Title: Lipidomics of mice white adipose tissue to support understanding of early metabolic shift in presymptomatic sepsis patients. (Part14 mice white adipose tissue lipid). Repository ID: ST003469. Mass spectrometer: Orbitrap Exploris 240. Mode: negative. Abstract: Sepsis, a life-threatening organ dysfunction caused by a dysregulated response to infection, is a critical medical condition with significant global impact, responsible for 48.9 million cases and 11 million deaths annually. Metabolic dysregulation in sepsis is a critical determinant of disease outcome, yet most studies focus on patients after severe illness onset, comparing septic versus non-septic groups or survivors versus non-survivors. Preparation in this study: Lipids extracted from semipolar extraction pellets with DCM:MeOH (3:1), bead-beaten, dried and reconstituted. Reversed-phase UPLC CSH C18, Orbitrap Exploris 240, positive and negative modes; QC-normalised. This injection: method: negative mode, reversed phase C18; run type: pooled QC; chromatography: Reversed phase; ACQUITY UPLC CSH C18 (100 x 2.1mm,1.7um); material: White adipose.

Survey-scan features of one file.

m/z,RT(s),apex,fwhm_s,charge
1382.219,868,5.1e5,15,-
349.592,868,4.4e5,3,-
349.094,868,4.1e5,3,-
1494.257,868,3.7e5,7,1
1233.257,869,3.5e6,5,1
1458.203,869,3.1e6,20,1
1369.152,869,2.8e6,6,-
1463.332,869,2.6e6,4,1
1173.288,869,1.5e6,5,1
1027.248,869,1.4e6,4,1
1025.252,869,1.3e6,4,-
1395.575,869,1.2e6,4,-
1399.569,869,1.0e6,3,-
875.144,869,8.2e5,6,-
1443.240,869,7.8e5,6,-
1264.140,869,6.8e5,8,1
1474.208,869,6.6e5,8,1
349.343,869,5.2e5,3,2
206.997,869,5.1e5,3,-
203.074,869,5.0e5,5,-
1324.106,869,4.3e5,3,-
514.893,869,4.3e5,6,-
201.071,869,4.3e5,5,-
1408.323,869,4.1e5,4,1
1191.101,869,3.8e5,6,-
315.058,869,3.7e5,3,-
1083.151,869,3.7e5,5,1
348.843,869,3.4e5,3,-
1476.212,869,1.2e6,8,1
1280.283,869,4.9e5,17,-
1428.335,869,4.5e5,7,-
1225.130,869,4.4e5,5,-
1011.130,870,4.3e5,3,1
693.623,870,4.2e5,3,-
226.966,870,4.0e5,5,-
1404.228,871,5.5e5,6,-
1484.234,871,5.1e5,10,1
1361.207,873,1.1e6,6,1
1437.209,873,4.1e5,10,1
1285.193,874,1.5e6,9,1
1283.194,874,1.0e6,6,1
1347.158,874,3.9e5,6,1
1383.109,874,3.4e5,3,1
1314.204,875,5.0e5,7,1
1162.164,876,2.5e6,6,-
1164.163,876,4.9e5,5,1
1305.240,876,4.3e5,6,-
694.636,876,4.0e5,3,-
1330.175,876,3.8e5,5,-
1331.305,876,7.7e5,5,1
1332.171,876,6.9e5,5,1
1350.234,876,5.4e5,5,1
1425.339,877,6.2e5,4,1
1345.188,877,5.7e5,4,-
724.646,877,5.1e5,4,1
1259.343,877,4.5e5,3,1
1360.267,877,4.5e5,5,-
1489.283,877,4.2e5,7,-
1026.163,878,1.6e6,8,1
1381.305,878,9.4e5,3,1
1342.194,878,8.0e5,5,1
1331.178,878,3.9e5,5,-
1097.201,878,3.3e6,7,1
1225.226,878,8.2e5,6,1
1301.243,878,6.2e5,6,1
1223.227,878,5.5e5,5,1
240.059,882,3.5e6,4,1
1486.355,882,3.3e6,4,1
241.056,882,2.6e6,4,-
387.097,882,1.9e6,4,1
298.047,882,1.4e6,4,-
1100.274,882,1.3e6,5,1
951.234,882,1.1e6,4,1
877.214,882,1.0e6,5,1
1471.121,882,1.0e6,3,2
680.620,882,9.8e5,4,1
1099.273,882,9.6e5,5,-
1247.308,882,8.4e5,4,1
1469.611,882,8.1e5,4,1
299.043,882,8.1e5,4,-
1027.250,882,6.8e5,6,-
203.074,882,4.8e5,5,-
514.893,882,4.0e5,6,-
582.880,882,3.7e5,5,-
206.997,882,3.7e5,3,-
935.111,882,3.7e5,23,-
202.079,882,3.7e6,5,1
1174.290,882,3.4e6,3,1
1173.289,882,2.9e6,5,-
203.087,882,1.1e6,5,-
710.630,882,8.8e5,4,1
1380.226,882,5.5e5,41,1
1495.360,882,3.9e5,5,1
1224.130,883,5.5e5,5,-
890.685,884,3.5e5,5,-
789.144,884,4.4e5,8,1
916.701,885,5.9e5,5,1
1499.159,886,4.9e5,16,-
1452.263,886,4.8e5,8,1
206.973,888,5.8e5,9,-
